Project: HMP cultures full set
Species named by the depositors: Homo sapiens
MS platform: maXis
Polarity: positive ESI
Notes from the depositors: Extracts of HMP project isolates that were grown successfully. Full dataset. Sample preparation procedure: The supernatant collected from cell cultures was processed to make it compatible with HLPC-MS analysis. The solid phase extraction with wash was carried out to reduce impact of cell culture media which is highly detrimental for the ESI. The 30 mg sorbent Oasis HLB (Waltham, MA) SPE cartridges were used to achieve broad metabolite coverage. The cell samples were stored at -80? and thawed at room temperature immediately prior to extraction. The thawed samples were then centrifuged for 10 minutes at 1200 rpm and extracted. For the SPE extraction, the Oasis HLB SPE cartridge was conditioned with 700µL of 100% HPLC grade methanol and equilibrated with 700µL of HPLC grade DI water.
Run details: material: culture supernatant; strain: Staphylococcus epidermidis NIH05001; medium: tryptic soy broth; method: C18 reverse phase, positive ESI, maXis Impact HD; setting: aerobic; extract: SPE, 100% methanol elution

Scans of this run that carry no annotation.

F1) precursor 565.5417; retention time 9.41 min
114.0826 = 2
192.0882 = 2
209.0970 = 3
281.1187 = 2
281.2822 = 24
282.2661 = 100
283.2692 = 28
299.2921 = 39
300.2979 = 9
309.3101 = 34
309.3807 = 2
310.2968 = 91
311.3004 = 19
312.3104 = 7
318.1474 = 2
327.2419 = 3
327.2695 = 2
327.3225 = 31
328.3195 = 4
337.1035 = 2
361.1479 = 2
363.2643 = 2
490.2694 = 2
507.3951 = 2
547.5338 = 7
548.5464 = 3
563.3063 = 5
565.5432 = 50

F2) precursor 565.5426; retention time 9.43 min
109.0872 = 2
123.0984 = 1
190.8916 = 4
229.1494 = 1
237.0910 = 1
280.3278 = 1
281.2831 = 37
282.2007 = 2
282.2668 = 88
283.2695 = 15
299.2921 = 63
300.2939 = 9
301.2978 = 2
309.3140 = 26
310.2972 = 87
311.2975 = 16
312.2994 = 3
314.3858 = 1
327.2681 = 1
327.3224 = 66
328.3245 = 12
437.0041 = 1
547.5391 = 4
548.5377 = 1
562.3290 = 1
562.5256 = 1
563.3107 = 4
565.5433 = 100

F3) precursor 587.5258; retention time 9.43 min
80.9382 = 5
120.9790 = 3
136.0627 = 1
159.0182 = 2
183.0381 = 2
276.1228 = 1
285.1812 = 1
295.0732 = 2
319.2594 = 1
328.9854 = 1
370.3221 = 2
391.2943 = 1
423.2155 = 1
493.2420 = 2
504.1546 = 1
568.7561 = 2
581.9914 = 1
584.6042 = 1
585.2440 = 1
585.2960 = 4
585.4182 = 1
587.5237 = 100

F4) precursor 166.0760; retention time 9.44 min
83.0506 = 1
91.0438 = 2
93.0595 = 1
103.0433 = 5
104.0468 = 3
107.0396 = 1
120.0706 = 100
121.0742 = 11
124.0451 = 2
124.0753 = 7
131.0372 = 6
148.0758 = 1
149.0482 = 5
166.0755 = 40

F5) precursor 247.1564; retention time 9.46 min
80.9354 = 16
83.0459 = 13
124.0765 = 100
125.0784 = 24
131.0467 = 9
132.0826 = 15
134.9521 = 5
145.0733 = 9
177.1038 = 10
177.1306 = 12
187.1022 = 9
201.1108 = 16
206.0297 = 11
220.1031 = 16
231.1117 = 11

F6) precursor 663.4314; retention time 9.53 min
147.1081 = 4
176.0164 = 3
229.0867 = 4
251.0343 = 38
278.1412 = 3
307.1010 = 9
308.0992 = 4
327.0656 = 73
328.0694 = 16
363.1607 = 6
383.1280 = 85
383.1803 = 3
384.1335 = 31
401.1417 = 3
439.1860 = 98
440.1906 = 37
441.1981 = 5
479.5246 = 4
495.2471 = 100
496.2462 = 31
497.2741 = 6
551.3120 = 40
552.3203 = 14
607.2992 = 8
607.3699 = 91
608.3771 = 38
609.3760 = 8
663.4269 = 86

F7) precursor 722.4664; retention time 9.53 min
251.0374 = 5
307.0990 = 3
327.0654 = 18
328.0702 = 3
383.1278 = 11
384.1294 = 3
439.1870 = 21
440.1908 = 8
495.2480 = 42
496.2530 = 12
497.2558 = 4
551.3036 = 6
552.3180 = 3
553.3151 = 1
607.3696 = 17
608.3757 = 5
609.3895 = 1
663.4292 = 53
663.5287 = 1
664.4349 = 25
665.4435 = 4
685.4111 = 100
686.4152 = 29
687.4156 = 1
703.4172 = 1

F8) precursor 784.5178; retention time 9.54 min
105.0591 = 54
106.0641 = 3
107.0678 = 1
118.0771 = 1
122.0868 = 100
123.0913 = 8
124.0780 = 11
125.0747 = 2
251.0356 = 5
308.1073 = 1
327.0669 = 12
328.0753 = 1
363.1625 = 2
383.1234 = 9
383.1589 = 1
384.1299 = 3
439.1806 = 8
440.1945 = 4
495.2466 = 21
496.2532 = 6
497.2432 = 3
551.3094 = 6
552.3149 = 4
607.3636 = 5
663.4307 = 34
664.4341 = 13
665.4329 = 4
784.5114 = 14

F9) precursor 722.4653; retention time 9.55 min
147.1066 = 2
251.0361 = 6
307.0999 = 2
327.0661 = 19
328.0693 = 2
364.1587 = 1
383.1255 = 10
384.1318 = 2
439.1857 = 26
440.1909 = 6
441.1940 = 2
495.2481 = 48
496.2493 = 13
497.2499 = 3
551.3076 = 10
552.3148 = 4
607.3701 = 15
608.3759 = 6
663.4305 = 46
664.4321 = 19
665.4373 = 2
666.4351 = 1
685.4106 = 100
686.4151 = 29
687.4196 = 1
703.4103 = 1

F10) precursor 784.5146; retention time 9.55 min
105.0601 = 57
106.0652 = 3
122.0861 = 100
123.0884 = 12
124.0770 = 15
125.0699 = 6
126.0846 = 1
127.0532 = 1
251.0359 = 3
252.0370 = 1
327.0336 = 1
327.0677 = 7
328.0734 = 3
383.1263 = 8
384.1308 = 1
439.1876 = 11
440.1874 = 3
495.2469 = 28
496.2563 = 7
551.3135 = 9
552.3183 = 2
553.3212 = 1
607.3695 = 8
608.3712 = 2
663.4330 = 35
664.4329 = 18
665.4343 = 2
784.5120 = 12

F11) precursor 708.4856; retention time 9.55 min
147.1081 = 4
155.1750 = 2
215.0242 = 2
251.0343 = 9
307.0956 = 3
327.0653 = 23
328.0730 = 5
329.0741 = 2
383.1243 = 11
384.1358 = 7
439.1893 = 36
440.1905 = 8
441.1981 = 2
495.2504 = 65
496.2496 = 20
497.2498 = 4
551.3079 = 18
552.3043 = 2
553.3200 = 3
607.3713 = 30
608.3777 = 11
609.3720 = 3
663.4318 = 100
664.4333 = 48
665.4431 = 7
666.4539 = 2
687.4525 = 2
708.4860 = 9

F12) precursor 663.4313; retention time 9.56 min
132.0831 = 2
147.1055 = 3
233.0257 = 2
251.0366 = 12
252.0400 = 2
307.0948 = 3
327.0667 = 23
328.0696 = 5
329.0707 = 1
363.1642 = 2
383.1276 = 26
384.1309 = 10
384.1682 = 1
385.1318 = 2
439.1882 = 46
440.1936 = 12
441.2078 = 1
495.2497 = 47
496.2540 = 11
497.2638 = 2
551.3109 = 37
552.3154 = 11
553.3107 = 2
607.2816 = 2
607.3707 = 87
608.3748 = 48
609.3731 = 8
663.4311 = 100

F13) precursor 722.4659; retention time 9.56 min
147.1068 = 1
251.0358 = 7
252.0424 = 2
307.0913 = 1
327.0663 = 16
328.0670 = 4
329.0710 = 1
383.1307 = 10
384.1332 = 5
439.1895 = 24
440.1944 = 7
441.1920 = 1
495.2478 = 40
496.2516 = 13
497.2528 = 2
551.3071 = 8
552.3097 = 3
553.3220 = 1
607.3717 = 15
608.3661 = 4
609.3788 = 2
663.4298 = 53
664.4336 = 22
665.4326 = 4
666.4381 = 1
685.4123 = 100
686.4152 = 27
687.4199 = 3

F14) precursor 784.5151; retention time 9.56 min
100.0678 = 1
103.0437 = 1
105.0603 = 49
106.0638 = 3
122.0866 = 100
123.0639 = 2
123.0872 = 4
124.0796 = 8
125.0771 = 2
251.0352 = 4
327.0672 = 8
328.0695 = 3
383.1271 = 9
384.1380 = 3
426.8972 = 1
439.1887 = 13
440.1902 = 3
495.2478 = 16
496.2538 = 7
497.2525 = 2
551.3109 = 8
552.3106 = 3
607.3657 = 5
608.3691 = 4
663.4296 = 29
664.4338 = 10
665.4311 = 4
784.5127 = 14

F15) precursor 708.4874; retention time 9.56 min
147.1043 = 3
251.0397 = 9
251.0815 = 3
252.0387 = 3
307.0917 = 3
327.0674 = 35
328.0675 = 3
383.1284 = 22
384.1342 = 6
439.1894 = 54
440.1904 = 7
441.2030 = 3
495.2499 = 80
496.2531 = 19
497.2584 = 3
551.3158 = 25
552.3293 = 6
553.3267 = 4
607.3686 = 27
608.3783 = 11
663.4306 = 100
664.4345 = 42
665.4263 = 7
666.4453 = 3
687.4572 = 3
705.4517 = 3
706.4506 = 3
708.4844 = 15

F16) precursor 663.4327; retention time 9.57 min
215.0171 = 4
233.0355 = 5
251.0333 = 11
252.0078 = 3
252.0392 = 6
268.1207 = 3
327.0652 = 32
364.1599 = 6
383.0635 = 3
383.1272 = 25
384.1245 = 10
439.1895 = 84
440.1897 = 10
441.1926 = 3
495.2509 = 63
496.2577 = 22
551.3098 = 61
552.3135 = 15
553.3167 = 6
607.2296 = 4
607.3716 = 100
608.3718 = 17
609.3792 = 8
610.3772 = 5
661.4327 = 4
661.5223 = 3
661.6123 = 3
663.4319 = 100

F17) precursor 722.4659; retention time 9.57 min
165.0080 = 3
190.8958 = 3
251.0405 = 3
252.0270 = 2
271.2162 = 2
307.0950 = 4
327.0648 = 14
328.0654 = 7
383.1270 = 14
384.1396 = 3
439.1881 = 17
440.1871 = 5
495.2517 = 35
496.2517 = 14
496.3013 = 2
497.2586 = 6
505.0773 = 3
551.3089 = 9
607.3715 = 18
608.3796 = 4
663.4322 = 44
664.3864 = 2
664.4449 = 18
665.4352 = 9
685.4133 = 100
686.4182 = 38
687.4294 = 4
703.4272 = 5

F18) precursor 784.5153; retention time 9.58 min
105.0597 = 86
106.0642 = 10
122.0869 = 100
123.0904 = 6
124.0740 = 9
124.0920 = 5
125.0702 = 8
126.0555 = 7
237.1084 = 8
251.0329 = 11
327.0655 = 9
341.1774 = 6
343.7310 = 7
383.1396 = 13
384.1216 = 7
439.1516 = 5
439.1853 = 9
495.2574 = 26
496.2413 = 15
552.3066 = 9
579.3267 = 6
607.3547 = 5
608.3868 = 11
660.9839 = 6
663.4296 = 49
664.4409 = 25
665.4351 = 7
784.5242 = 8

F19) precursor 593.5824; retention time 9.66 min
95.0753 = 4
122.0850 = 2
123.0631 = 1
208.9030 = 2
221.1061 = 1
281.2327 = 2
283.2792 = 1
308.3106 = 3
309.3177 = 16
310.2309 = 2
310.3027 = 100
311.2081 = 1
311.3057 = 15
312.3128 = 2
327.3291 = 34
328.3287 = 13
329.3412 = 2
369.3084 = 1
436.2274 = 1
454.9314 = 1
462.0504 = 2
462.1129 = 2
579.5443 = 1
590.5477 = 2
591.3362 = 2
591.4218 = 2
591.4880 = 1
593.5845 = 58

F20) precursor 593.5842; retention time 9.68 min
79.0398 = 2
90.9698 = 5
123.1103 = 3
136.0544 = 2
199.0738 = 2
215.0713 = 2
216.9099 = 3
281.2892 = 2
285.2331 = 3
299.3010 = 4
308.3064 = 2
309.3176 = 28
310.1732 = 2
310.3013 = 100
311.3051 = 33
312.3139 = 6
325.9910 = 2
327.2754 = 2
327.3279 = 44
328.3324 = 5
337.3169 = 2
383.2151 = 3
465.3640 = 2
575.5696 = 3
590.4216 = 5
590.5656 = 3
591.2484 = 3
593.5829 = 44

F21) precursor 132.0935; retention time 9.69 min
86.0857 = 100
87.0814 = 7
87.0925 = 12
121.9612 = 9
132.0943 = 46

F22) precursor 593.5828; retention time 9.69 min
122.0884 = 1
129.0604 = 2
136.0536 = 2
142.1107 = 1
151.1399 = 2
281.2845 = 2
282.2587 = 2
299.9650 = 2
300.3053 = 2
309.3178 = 21
310.3027 = 100
311.3055 = 17
312.3083 = 2
327.2798 = 2
327.3261 = 33
328.3364 = 4
329.3376 = 2
330.0503 = 2
337.3537 = 2
338.2929 = 2
338.3280 = 3
355.3560 = 1
373.2219 = 2
542.3234 = 2
544.3822 = 2
590.5369 = 3
590.6982 = 2
593.5803 = 38

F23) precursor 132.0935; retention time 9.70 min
86.0868 = 100
87.0886 = 3
87.9962 = 9
106.0064 = 10
112.0133 = 10
115.9546 = 9
132.0923 = 39

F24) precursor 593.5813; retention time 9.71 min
123.1122 = 2
152.0546 = 2
209.1913 = 2
254.9751 = 3
255.2248 = 2
259.8886 = 2
264.2571 = 4
268.0788 = 4
309.3186 = 25
310.3008 = 100
311.3047 = 20
312.3100 = 3
321.2203 = 3
327.3257 = 38
328.3333 = 10
337.3537 = 3
338.3341 = 4
357.3679 = 2
424.0924 = 3
426.1483 = 4
489.9827 = 3
533.2585 = 3
533.3162 = 2
554.3362 = 2
573.4935 = 2
575.5648 = 2
591.3716 = 3
593.5827 = 45

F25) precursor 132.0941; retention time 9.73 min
86.0873 = 100
87.0919 = 9
97.0032 = 8
103.0463 = 5
121.9648 = 11
132.0930 = 34

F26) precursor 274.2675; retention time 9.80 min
80.9367 = 5
106.0741 = 8
135.1112 = 11
140.0982 = 7
186.2129 = 5
213.2373 = 11
230.1366 = 6
255.2487 = 10
257.2452 = 8
274.2661 = 100

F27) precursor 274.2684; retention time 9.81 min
90.9655 = 8
134.9961 = 10
202.1372 = 13
212.2298 = 7
274.2682 = 100

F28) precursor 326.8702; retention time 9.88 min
80.9344 = 9
90.9687 = 100
111.0311 = 11
120.9788 = 7
121.0779 = 8
158.9544 = 6
178.0762 = 5
181.1481 = 7
186.1183 = 7
186.2153 = 14
189.0342 = 9
191.1387 = 8
210.8774 = 6
211.1387 = 9
228.0947 = 5
244.0094 = 8
248.1121 = 9
261.8857 = 6
264.1269 = 9
279.9035 = 8
285.0306 = 7
286.9929 = 7
292.1173 = 6
310.1224 = 24
325.2649 = 8
325.3035 = 12

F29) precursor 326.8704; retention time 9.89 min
79.0423 = 10
90.9684 = 100
116.0643 = 15
120.0580 = 9
120.0790 = 11
130.0574 = 8
131.9938 = 9
158.9564 = 33
158.9772 = 15
166.0751 = 16
174.0895 = 14
183.0772 = 11
183.1418 = 9
198.0047 = 17
221.0936 = 8
223.1245 = 15
258.8823 = 14
261.8743 = 13
261.9031 = 10
264.8851 = 10
267.0592 = 13
282.1288 = 8
283.2991 = 10
310.1251 = 19
324.3169 = 9
325.1909 = 11
325.2685 = 8
325.3053 = 9

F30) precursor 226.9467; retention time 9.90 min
86.0878 = 10
90.9692 = 100
91.9755 = 7
135.9816 = 11
148.0771 = 5
158.9582 = 60
167.1698 = 8
181.9693 = 7
183.1466 = 10
184.1926 = 16
184.9773 = 9
208.0384 = 7
